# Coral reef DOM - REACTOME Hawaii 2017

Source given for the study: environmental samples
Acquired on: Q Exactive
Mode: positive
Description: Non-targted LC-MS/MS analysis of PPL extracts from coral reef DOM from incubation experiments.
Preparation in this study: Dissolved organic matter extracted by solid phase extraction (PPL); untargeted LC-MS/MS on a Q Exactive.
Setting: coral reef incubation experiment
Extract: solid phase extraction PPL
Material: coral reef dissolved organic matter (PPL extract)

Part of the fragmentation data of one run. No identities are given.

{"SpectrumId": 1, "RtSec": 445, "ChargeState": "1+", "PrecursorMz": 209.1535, "peaks": [[79.054,4.68],[81.070,5.25],[91.054,3.76],[93.070,19.97],[95.085,5.91],[107.086,15.75],[121.065,5.73],[121.101,15.21],[131.086,3.84],[135.081,6.67],[135.117,5.02],[137.096,7.45],[149.096,16.25],[149.133,18.65],[153.127,3.60],[165.091,10.06],[177.091,2.84],[177.128,5.42],[180.115,8.17],[181.159,17.85],[191.143,2.78],[209.154,100.00]]}

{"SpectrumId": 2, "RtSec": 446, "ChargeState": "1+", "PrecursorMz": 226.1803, "peaks": [[79.054,5.26],[81.070,23.21],[83.086,22.53],[93.070,9.91],[95.086,20.98],[97.065,5.88],[97.101,14.59],[107.086,17.40],[109.101,5.15],[111.080,6.36],[114.091,5.45],[121.101,17.14],[124.112,7.82],[131.086,4.94],[138.128,5.29],[163.148,32.06],[173.133,8.61],[180.175,73.68],[181.159,12.67],[198.185,9.11],[208.170,10.30],[226.180,100.00]]}

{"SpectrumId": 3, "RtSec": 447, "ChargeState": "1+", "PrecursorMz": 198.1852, "peaks": [[79.054,20.18],[81.070,26.08],[83.086,35.29],[86.060,7.75],[93.070,40.34],[95.085,23.92],[97.065,34.95],[97.101,17.54],[100.076,25.12],[107.086,43.59],[111.080,16.82],[111.117,12.82],[114.091,14.55],[121.101,13.75],[135.117,100.00],[152.143,89.86],[153.127,43.01],[163.112,14.00],[163.148,28.60],[170.154,21.77],[181.159,19.96],[198.185,35.37]]}

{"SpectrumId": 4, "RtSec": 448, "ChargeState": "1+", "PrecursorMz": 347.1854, "peaks": [[95.085,18.85],[133.101,17.69],[157.102,25.52],[159.117,24.32],[161.096,17.99],[173.096,17.19],[199.112,18.47],[227.107,24.23],[227.143,17.93],[229.123,18.04],[255.138,22.52],[269.153,22.64],[273.148,18.20],[283.133,17.70],[283.169,46.85],[287.163,20.29],[301.144,21.56],[301.180,43.82],[311.164,26.17],[329.138,26.54],[329.174,59.50],[347.186,100.00]]}

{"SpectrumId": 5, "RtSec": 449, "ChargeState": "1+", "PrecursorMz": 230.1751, "peaks": [[81.070,3.61],[93.070,4.82],[95.085,3.46],[97.065,5.85],[107.086,6.49],[135.117,30.25],[145.101,3.31],[152.143,15.88],[153.127,19.98],[163.112,6.74],[170.154,6.51],[180.138,5.57],[198.149,100.00]]}

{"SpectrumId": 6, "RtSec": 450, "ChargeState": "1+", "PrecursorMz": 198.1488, "peaks": [[79.054,14.43],[81.070,17.57],[83.086,10.17],[85.065,3.43],[86.060,3.38],[93.070,25.73],[95.086,10.81],[97.065,17.49],[100.076,8.75],[107.086,26.32],[109.101,6.92],[111.080,9.92],[111.117,8.00],[114.091,7.23],[121.101,6.02],[135.117,67.97],[152.143,67.68],[153.127,33.52],[163.112,8.79],[170.154,16.25],[180.138,8.92],[198.149,100.00]]}

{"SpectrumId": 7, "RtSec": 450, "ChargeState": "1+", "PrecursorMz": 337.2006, "peaks": [[97.028,28.86],[129.055,8.12],[145.101,4.80],[147.117,4.85],[151.076,30.86],[175.112,8.86],[178.122,9.65],[189.127,13.23],[191.143,4.79],[207.138,16.58],[217.122,9.36],[235.133,88.09],[245.154,5.36],[259.131,5.29],[273.150,6.52],[273.180,5.27],[291.159,4.78],[301.142,5.02],[305.175,10.66],[319.153,7.39],[319.190,6.20],[337.200,100.00]]}

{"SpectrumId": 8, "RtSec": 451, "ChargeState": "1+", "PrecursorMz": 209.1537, "peaks": [[79.054,7.73],[83.049,6.31],[91.054,5.53],[93.070,24.79],[107.086,22.55],[121.065,8.22],[121.101,20.04],[131.085,6.59],[135.080,11.01],[135.117,10.59],[137.096,7.06],[149.060,5.84],[149.096,22.16],[149.133,25.10],[153.127,6.77],[163.112,7.35],[165.091,8.17],[177.127,6.10],[180.114,5.64],[181.159,14.12],[191.143,9.19],[209.154,100.00]]}

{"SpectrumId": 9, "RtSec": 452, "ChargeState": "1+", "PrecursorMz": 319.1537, "peaks": [[81.070,18.66],[95.086,20.17],[107.086,19.67],[119.085,16.38],[121.101,17.57],[129.018,32.71],[145.101,18.13],[157.101,21.62],[171.117,19.43],[185.133,20.32],[213.127,19.15],[227.144,16.53],[241.122,17.43],[255.137,20.01],[259.134,18.01],[259.170,19.14],[273.150,25.78],[273.185,17.60],[283.168,19.59],[301.143,38.11],[301.179,36.77],[319.153,100.00]]}

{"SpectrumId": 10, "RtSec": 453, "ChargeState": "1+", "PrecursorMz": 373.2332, "peaks": [[81.070,28.39],[83.049,25.25],[95.086,46.88],[99.055,26.47],[100.039,100.00],[119.086,23.44],[121.101,24.55],[133.101,23.35],[137.133,31.94],[141.066,36.51],[142.050,55.33],[159.078,29.34],[161.132,27.78],[179.143,32.39],[196.170,61.08],[208.170,30.70],[214.180,69.12],[327.195,22.80],[337.213,23.02],[355.153,21.89],[355.190,25.93],[355.225,30.83]]}

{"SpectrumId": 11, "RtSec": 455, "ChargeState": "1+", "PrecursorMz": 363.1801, "peaks": [[105.070,15.16],[119.086,17.29],[120.081,18.09],[145.101,20.17],[157.102,18.23],[173.133,20.90],[211.112,14.72],[211.149,17.69],[213.127,15.11],[221.135,15.87],[239.143,18.40],[243.138,14.95],[257.153,17.58],[271.169,25.07],[281.153,17.20],[285.148,26.54],[299.164,40.97],[303.159,17.64],[317.174,30.52],[327.160,30.79],[345.170,55.47],[363.180,100.00]]}

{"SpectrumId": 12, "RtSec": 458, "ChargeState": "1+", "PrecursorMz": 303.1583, "peaks": [[81.070,13.07],[93.070,14.26],[107.086,14.92],[119.086,16.66],[129.018,13.59],[159.081,13.26],[159.117,15.05],[169.101,13.54],[173.096,13.15],[183.117,17.00],[187.076,15.56],[197.133,17.57],[215.143,14.00],[225.128,15.58],[239.143,17.09],[243.102,16.15],[243.139,26.86],[247.096,24.04],[257.153,31.03],[285.149,66.75],[285.185,21.85],[303.158,100.00]]}

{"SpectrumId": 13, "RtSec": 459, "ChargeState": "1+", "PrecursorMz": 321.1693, "peaks": [[95.085,18.49],[107.086,15.00],[119.086,18.66],[121.101,16.83],[123.080,13.98],[133.101,19.57],[159.117,17.05],[161.096,11.76],[171.117,12.40],[173.096,12.74],[173.132,14.18],[174.128,18.70],[201.128,13.45],[215.143,12.16],[243.138,23.77],[257.154,23.80],[261.148,18.70],[275.164,25.02],[285.149,18.63],[303.159,39.38],[303.194,17.60],[321.169,100.00]]}

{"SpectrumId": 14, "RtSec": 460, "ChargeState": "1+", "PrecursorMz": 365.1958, "peaks": [[95.086,20.80],[107.086,16.86],[119.086,20.59],[125.060,24.68],[135.117,23.34],[145.101,17.38],[163.112,16.88],[173.132,19.12],[213.128,20.98],[219.138,37.87],[231.175,45.85],[259.169,47.83],[273.184,17.36],[277.179,100.00],[283.169,22.39],[287.165,20.40],[301.180,37.82],[305.173,23.33],[329.175,32.23],[347.147,26.27],[347.186,66.75],[365.198,44.29]]}

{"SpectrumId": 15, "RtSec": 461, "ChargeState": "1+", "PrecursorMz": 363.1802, "peaks": [[95.086,19.25],[107.086,18.81],[119.086,20.41],[133.101,17.88],[145.101,22.45],[157.101,22.29],[159.117,19.76],[163.076,17.55],[169.102,18.90],[171.117,18.37],[239.143,20.47],[243.138,18.44],[257.153,24.00],[271.169,20.86],[281.153,18.05],[285.148,29.57],[299.164,44.78],[303.158,22.39],[317.175,37.74],[327.160,21.01],[345.170,47.46],[363.179,100.00]]}

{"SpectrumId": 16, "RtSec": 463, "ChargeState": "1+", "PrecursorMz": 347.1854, "peaks": [[81.070,16.49],[95.086,21.39],[107.086,20.23],[119.086,17.02],[145.101,18.80],[157.101,16.42],[159.117,20.81],[161.096,15.87],[185.133,16.92],[199.112,22.09],[241.122,18.96],[241.159,21.56],[269.153,21.67],[283.132,19.42],[283.169,32.20],[301.143,25.78],[301.180,34.64],[311.164,19.74],[315.120,15.87],[329.137,18.55],[329.175,55.66],[347.185,100.00]]}

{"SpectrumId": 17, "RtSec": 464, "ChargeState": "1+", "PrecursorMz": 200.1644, "peaks": [[79.054,6.33],[81.070,97.90],[83.086,6.32],[85.065,55.03],[91.054,12.43],[95.086,100.00],[97.065,7.55],[99.081,8.50],[105.070,14.48],[107.086,6.80],[109.065,4.28],[119.086,16.30],[121.101,14.82],[123.117,14.75],[128.951,5.29],[130.122,5.30],[137.133,10.43],[147.117,62.55],[165.128,45.73],[172.170,4.93],[183.138,22.60],[200.165,9.95]]}

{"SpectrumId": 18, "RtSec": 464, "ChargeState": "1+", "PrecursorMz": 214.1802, "peaks": [[75.044,3.63],[79.054,7.75],[81.070,45.21],[91.054,12.17],[95.086,49.76],[97.065,3.29],[99.081,3.57],[105.070,17.29],[107.085,7.53],[109.101,10.09],[119.086,17.47],[121.101,12.30],[123.117,11.77],[147.117,29.37],[151.148,12.19],[161.133,12.38],[164.144,4.57],[165.127,13.21],[179.143,11.58],[182.154,29.27],[197.153,16.77],[214.180,100.00]]}

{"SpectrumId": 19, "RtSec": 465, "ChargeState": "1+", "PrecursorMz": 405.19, "peaks": [[83.049,6.30],[95.086,7.40],[119.086,15.26],[121.065,5.95],[121.102,6.65],[135.081,11.54],[147.117,7.15],[157.101,6.11],[159.117,13.35],[189.092,7.30],[197.132,6.87],[243.139,10.89],[267.139,5.99],[327.160,6.77],[341.175,15.64],[345.170,7.08],[359.185,11.93],[369.169,15.41],[373.164,12.57],[387.180,18.51],[387.218,12.27],[405.191,100.00]]}

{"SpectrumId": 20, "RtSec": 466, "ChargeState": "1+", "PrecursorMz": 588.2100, "peaks": [[136.112,58.25],[196.133,100.00],[588.209,25.71]]}

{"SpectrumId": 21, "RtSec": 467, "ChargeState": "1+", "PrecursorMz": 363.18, "peaks": [[119.086,16.80],[131.086,15.26],[133.102,16.71],[149.096,15.28],[157.101,15.84],[171.117,28.15],[173.097,15.88],[187.112,16.55],[215.107,17.63],[225.128,16.05],[239.143,15.64],[257.154,21.70],[271.169,19.14],[281.153,16.11],[285.148,26.68],[299.164,40.41],[303.159,21.14],[317.177,28.27],[327.158,30.47],[331.155,20.56],[345.171,44.78],[363.180,100.00]]}

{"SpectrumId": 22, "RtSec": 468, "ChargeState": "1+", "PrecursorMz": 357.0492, "peaks": [[91.057,100.00],[324.987,20.94],[339.158,5.27],[341.017,11.05],[342.997,35.79]]}

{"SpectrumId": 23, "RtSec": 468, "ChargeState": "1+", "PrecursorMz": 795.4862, "peaks": [[86.097,9.37],[147.879,6.06],[160.974,5.83],[176.883,5.95],[224.282,7.01],[268.155,10.47],[280.026,6.29],[323.198,7.62],[351.194,7.37],[404.256,11.46],[422.265,100.00],[450.260,40.23],[563.343,29.27],[750.076,7.68]]}

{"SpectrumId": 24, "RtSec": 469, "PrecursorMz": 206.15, "peaks": [[85.065,7.56],[105.070,100.00],[107.073,3.20],[122.096,70.59]]}

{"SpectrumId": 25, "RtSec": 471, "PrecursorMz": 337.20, "peaks": [[81.070,6.14],[95.086,5.90],[97.029,23.47],[109.065,6.29],[123.081,8.46],[131.049,17.35],[133.101,7.31],[151.075,30.71],[153.091,5.69],[161.096,7.05],[175.112,8.91],[189.127,12.65],[207.138,12.40],[217.122,6.79],[231.138,6.54],[235.133,79.05],[245.152,6.74],[305.174,8.40],[319.155,7.54],[319.189,8.09],[320.156,6.82],[337.200,100.00]]}

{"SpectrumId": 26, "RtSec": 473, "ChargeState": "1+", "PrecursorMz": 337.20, "peaks": [[97.029,23.41],[107.086,7.45],[119.085,6.74],[121.101,8.43],[123.080,6.73],[133.101,9.65],[135.081,6.19],[151.075,32.86],[153.091,6.96],[171.117,5.85],[175.112,7.70],[189.128,13.77],[207.138,15.94],[217.123,7.59],[235.133,84.38],[245.154,5.68],[291.159,5.68],[301.179,6.50],[305.174,11.98],[319.154,6.19],[319.190,8.58],[337.201,100.00]]}

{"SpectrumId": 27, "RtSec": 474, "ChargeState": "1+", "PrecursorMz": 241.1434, "peaks": [[107.086,6.34],[121.101,4.51],[123.080,9.33],[131.086,11.36],[133.101,3.17],[135.080,3.33],[149.096,6.30],[151.075,3.63],[159.081,8.49],[163.112,5.45],[167.107,27.61],[177.091,12.18],[191.107,42.97],[209.117,100.00],[241.143,5.36]]}

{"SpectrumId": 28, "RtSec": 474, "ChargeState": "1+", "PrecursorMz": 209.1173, "peaks": [[91.054,8.26],[93.070,8.53],[105.070,5.60],[107.085,15.48],[121.101,14.22],[123.080,24.07],[131.086,29.98],[133.101,9.87],[135.080,12.51],[135.117,6.87],[139.112,5.47],[149.096,23.89],[149.133,7.38],[151.076,9.74],[159.081,13.06],[163.112,27.88],[167.107,41.50],[177.055,9.98],[177.091,19.63],[191.107,100.00],[191.143,9.58],[209.117,92.19]]}

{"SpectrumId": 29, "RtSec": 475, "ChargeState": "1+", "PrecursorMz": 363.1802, "peaks": [[81.070,14.01],[95.085,13.84],[105.070,15.54],[107.086,20.02],[119.086,14.77],[135.081,16.06],[145.102,14.42],[149.096,13.35],[157.101,14.12],[171.117,20.31],[173.133,13.11],[203.107,13.39],[257.153,17.09],[281.153,13.32],[285.148,20.89],[299.163,31.32],[303.159,19.67],[317.174,24.52],[327.159,23.43],[331.154,15.69],[345.170,41.53],[363.179,100.00]]}

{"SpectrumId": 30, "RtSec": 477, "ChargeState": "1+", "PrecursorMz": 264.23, "peaks": [[219.175,100.00],[264.232,39.26]]}

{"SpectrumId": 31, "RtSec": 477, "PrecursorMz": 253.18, "peaks": [[81.070,17.24],[93.070,17.96],[95.086,25.02],[99.080,32.47],[105.070,15.48],[107.086,17.55],[119.086,27.78],[123.081,21.04],[133.101,28.00],[137.096,22.49],[147.117,15.82],[151.076,25.15],[159.117,16.70],[161.096,15.72],[177.127,75.00],[179.070,14.89],[179.107,48.02],[193.122,15.12],[193.159,48.97],[221.118,15.84],[221.154,100.00],[253.179,77.73]]}

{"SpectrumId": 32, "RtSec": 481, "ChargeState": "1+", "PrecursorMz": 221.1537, "peaks": [[79.054,12.51],[93.070,15.51],[95.086,17.26],[99.044,17.67],[105.070,15.88],[119.085,31.01],[121.065,12.60],[123.081,19.91],[133.101,26.82],[147.081,16.52],[147.117,16.83],[161.060,12.06],[161.096,31.77],[161.133,31.77],[175.112,17.09],[175.148,29.23],[177.128,40.20],[193.159,86.98],[203.106,14.85],[203.144,28.85],[203.180,13.91],[221.154,100.00]]}

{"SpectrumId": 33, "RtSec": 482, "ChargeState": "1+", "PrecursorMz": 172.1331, "peaks": [[81.070,6.00],[83.086,5.18],[87.044,12.77],[91.054,3.22],[95.086,6.56],[109.101,100.00],[111.080,4.20],[119.086,7.80],[137.096,6.40],[155.107,14.56]]}

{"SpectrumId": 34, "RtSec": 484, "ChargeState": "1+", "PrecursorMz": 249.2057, "peaks": [[97.101,12.67],[99.080,3.28],[101.096,3.92],[115.112,100.00],[117.091,61.38],[173.154,58.94],[249.205,4.75]]}

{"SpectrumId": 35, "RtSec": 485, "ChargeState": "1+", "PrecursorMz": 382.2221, "peaks": [[81.070,10.03],[107.086,7.98],[125.060,4.21],[133.101,4.86],[134.096,10.42],[139.075,4.07],[147.117,8.46],[161.133,7.95],[173.132,3.97],[180.102,10.75],[195.139,9.38],[245.117,4.38],[273.185,13.34],[283.168,6.97],[291.195,16.71],[301.180,26.29],[319.189,18.71],[329.173,14.15],[347.186,100.00],[359.029,4.71],[365.159,3.69],[365.198,51.17]]}

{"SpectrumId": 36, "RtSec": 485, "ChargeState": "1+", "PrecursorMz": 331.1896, "peaks": [[81.070,7.03],[95.086,9.20],[107.085,7.93],[145.065,7.46],[157.101,9.42],[159.080,8.06],[161.096,8.42],[173.095,7.17],[183.117,7.24],[185.096,7.62],[203.107,97.41],[215.107,9.17],[225.163,8.20],[227.142,8.91],[229.122,7.47],[267.174,9.40],[285.148,8.11],[285.184,16.05],[313.142,9.19],[313.179,20.95],[313.214,7.06],[331.191,100.00]]}

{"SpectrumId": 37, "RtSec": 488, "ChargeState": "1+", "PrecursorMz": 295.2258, "peaks": [[79.054,11.03],[81.070,14.48],[91.054,8.53],[93.070,16.63],[95.049,9.36],[95.085,16.60],[99.080,9.78],[105.070,14.73],[107.086,31.52],[109.065,14.25],[109.101,8.72],[119.085,10.24],[121.101,17.21],[131.086,18.54],[133.101,7.13],[137.096,7.19],[147.117,8.44],[149.096,21.39],[151.112,13.99],[167.106,7.25],[277.216,45.07],[295.225,100.00]]}

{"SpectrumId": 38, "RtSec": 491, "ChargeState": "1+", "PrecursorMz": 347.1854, "peaks": [[81.070,7.86],[95.085,6.08],[105.070,6.17],[107.086,10.27],[121.065,6.20],[131.085,7.33],[135.080,6.11],[145.101,6.21],[157.101,7.98],[171.116,8.04],[179.071,25.54],[185.132,6.16],[219.102,63.28],[231.101,12.90],[241.158,6.65],[269.153,11.80],[283.168,15.67],[287.163,7.88],[301.180,26.10],[311.163,12.07],[329.173,19.42],[347.184,100.00]]}

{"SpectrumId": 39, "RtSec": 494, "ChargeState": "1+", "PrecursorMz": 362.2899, "peaks": [[129.018,27.49],[130.022,9.06],[185.081,8.40],[186.084,4.84],[212.237,7.51],[230.248,100.00],[298.126,4.06],[298.273,4.93],[327.159,4.56],[330.151,5.22],[345.170,7.31],[362.288,25.00]]}

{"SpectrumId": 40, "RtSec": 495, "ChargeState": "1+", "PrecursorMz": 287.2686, "peaks": [[226.217,100.00],[270.242,13.45],[287.269,20.67]]}

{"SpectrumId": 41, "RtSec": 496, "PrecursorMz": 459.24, "peaks": [[75.000,12.05],[158.976,6.84],[171.984,4.30],[200.987,4.62],[202.912,15.52],[255.009,5.34],[297.055,100.00]]}

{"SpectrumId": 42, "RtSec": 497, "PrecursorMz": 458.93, "peaks": [[75.000,11.46],[158.976,6.64],[171.984,4.24],[200.987,4.99],[202.912,16.03],[255.008,5.43],[297.055,100.00],[458.929,57.81]]}

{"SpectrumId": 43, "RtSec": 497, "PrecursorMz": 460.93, "peaks": [[75.000,13.44],[76.997,6.53],[109.076,3.33],[158.976,3.40],[160.973,5.90],[173.981,4.32],[194.941,4.19],[202.912,16.66],[202.984,4.90],[204.909,8.50],[257.005,5.62],[297.055,50.49],[299.052,100.00],[460.926,86.33]]}

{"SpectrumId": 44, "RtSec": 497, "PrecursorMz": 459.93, "peaks": [[75.000,8.61],[76.003,3.06],[81.070,3.44],[95.086,4.21],[130.050,3.05],[158.976,3.46],[159.979,3.05],[185.092,6.51],[202.912,13.07],[203.915,3.21],[213.087,3.75],[256.012,3.62],[298.058,100.00],[459.932,57.81]]}

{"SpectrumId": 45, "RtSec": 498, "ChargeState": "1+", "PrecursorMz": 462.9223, "peaks": [[75.000,6.64],[76.997,13.09],[109.076,3.02],[160.973,5.83],[162.970,3.28],[173.981,4.83],[194.941,3.46],[202.912,7.46],[202.984,4.62],[204.909,14.90],[257.005,5.07],[259.002,3.07],[299.052,100.00],[301.049,48.93],[462.923,94.73]]}

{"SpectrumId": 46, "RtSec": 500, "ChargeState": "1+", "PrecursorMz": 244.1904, "peaks": [[81.070,6.32],[83.086,7.99],[93.070,6.30],[95.085,3.58],[97.065,3.54],[107.085,5.39],[111.080,3.67],[121.101,4.47],[149.132,27.73],[159.117,5.78],[166.159,21.40],[167.143,13.56],[177.127,3.75],[184.170,4.73],[194.154,5.34],[212.164,100.00]]}

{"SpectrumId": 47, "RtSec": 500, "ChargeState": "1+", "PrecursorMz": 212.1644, "peaks": [[81.070,27.56],[83.086,38.60],[93.070,25.22],[95.086,13.28],[97.065,14.04],[97.101,7.93],[100.076,8.21],[107.085,26.07],[109.101,9.87],[111.080,13.07],[114.091,9.17],[121.101,16.49],[135.117,8.59],[149.060,6.94],[149.133,63.82],[159.117,12.19],[166.159,82.86],[167.143,21.24],[184.170,14.03],[194.117,13.27],[194.154,8.26],[212.164,100.00]]}

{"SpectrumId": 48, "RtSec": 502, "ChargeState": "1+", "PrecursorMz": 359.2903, "peaks": [[115.087,100.00],[116.071,7.48],[157.099,3.09],[323.269,11.83],[341.175,3.27],[341.280,13.34]]}

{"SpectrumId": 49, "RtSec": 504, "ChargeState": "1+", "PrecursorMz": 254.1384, "peaks": [[87.044,8.04],[117.070,10.47],[119.085,6.52],[145.065,66.08],[163.075,9.62],[172.097,15.06],[173.060,100.00],[177.091,64.41],[205.086,53.20],[237.112,25.52]]}

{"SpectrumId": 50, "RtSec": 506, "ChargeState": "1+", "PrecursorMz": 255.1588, "peaks": [[95.085,4.97],[109.101,16.22],[125.096,4.25],[135.080,3.34],[137.096,5.42],[139.075,11.87],[149.132,11.22],[151.148,10.94],[167.143,8.07],[191.143,3.49],[193.159,3.64],[195.138,100.00],[255.159,8.20]]}

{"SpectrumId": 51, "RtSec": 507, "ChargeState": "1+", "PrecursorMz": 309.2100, "peaks": [[145.054,47.09],[157.079,2.75],[227.133,79.54],[309.210,100.00]]}

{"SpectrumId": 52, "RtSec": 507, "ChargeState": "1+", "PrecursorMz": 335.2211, "peaks": [[107.086,15.49],[109.101,43.33],[119.085,11.43],[121.101,12.39],[145.101,15.44],[147.117,14.95],[171.117,11.76],[181.122,17.26],[197.132,25.12],[211.148,10.74],[215.143,12.45],[243.137,27.91],[243.211,26.12],[253.195,27.32],[271.170,14.45],[271.205,100.00],[289.179,13.59],[289.216,20.73],[303.158,16.27],[317.174,21.86],[317.211,19.02],[335.221,47.85]]}

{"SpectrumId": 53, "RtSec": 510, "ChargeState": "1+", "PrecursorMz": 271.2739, "peaks": [[183.174,3.02],[240.232,100.00],[254.247,14.29],[271.274,33.20]]}

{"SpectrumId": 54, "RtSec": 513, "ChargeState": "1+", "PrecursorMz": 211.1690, "peaks": [[95.049,4.82],[95.086,11.90],[97.065,15.55],[109.065,3.89],[109.101,20.50],[123.080,21.31],[137.096,100.00],[211.169,7.71]]}

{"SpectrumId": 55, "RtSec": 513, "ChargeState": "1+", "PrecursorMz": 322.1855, "peaks": [[111.007,3.05],[129.018,100.00],[139.002,4.80],[157.013,7.47],[185.081,74.27],[203.091,10.72],[259.154,6.77]]}

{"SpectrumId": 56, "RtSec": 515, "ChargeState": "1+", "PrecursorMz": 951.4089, "peaks": [[186.991,44.04],[219.054,22.23],[233.070,19.86],[243.054,58.79],[259.048,54.79],[261.064,100.00],[279.075,20.83],[287.043,31.13],[299.116,34.38],[315.111,39.53],[317.127,61.52],[319.106,29.61],[343.106,25.24],[361.117,30.57],[379.127,16.93],[481.102,42.11],[513.164,35.91],[531.176,28.54],[555.176,17.26],[585.258,19.64],[629.248,31.76],[647.259,82.47]]}

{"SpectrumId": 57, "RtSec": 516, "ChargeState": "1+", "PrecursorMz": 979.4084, "peaks": [[158.967,28.32],[233.040,27.86],[257.040,3.81],[327.141,4.61],[331.113,3.46],[349.124,100.00],[675.258,19.91]]}

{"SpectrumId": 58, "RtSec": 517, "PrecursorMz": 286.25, "peaks": [[240.232,8.66],[241.235,53.08],[286.252,100.00]]}

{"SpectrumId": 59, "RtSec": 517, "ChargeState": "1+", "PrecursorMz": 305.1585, "peaks": [[111.008,3.84],[129.018,100.00],[139.003,20.01],[147.029,5.35],[157.013,34.23],[185.081,34.79]]}

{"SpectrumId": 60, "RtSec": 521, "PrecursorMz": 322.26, "peaks": [[129.018,100.00],[139.002,7.73],[147.029,5.17],[157.013,18.20],[185.081,68.02],[203.091,10.41],[259.153,6.13]]}
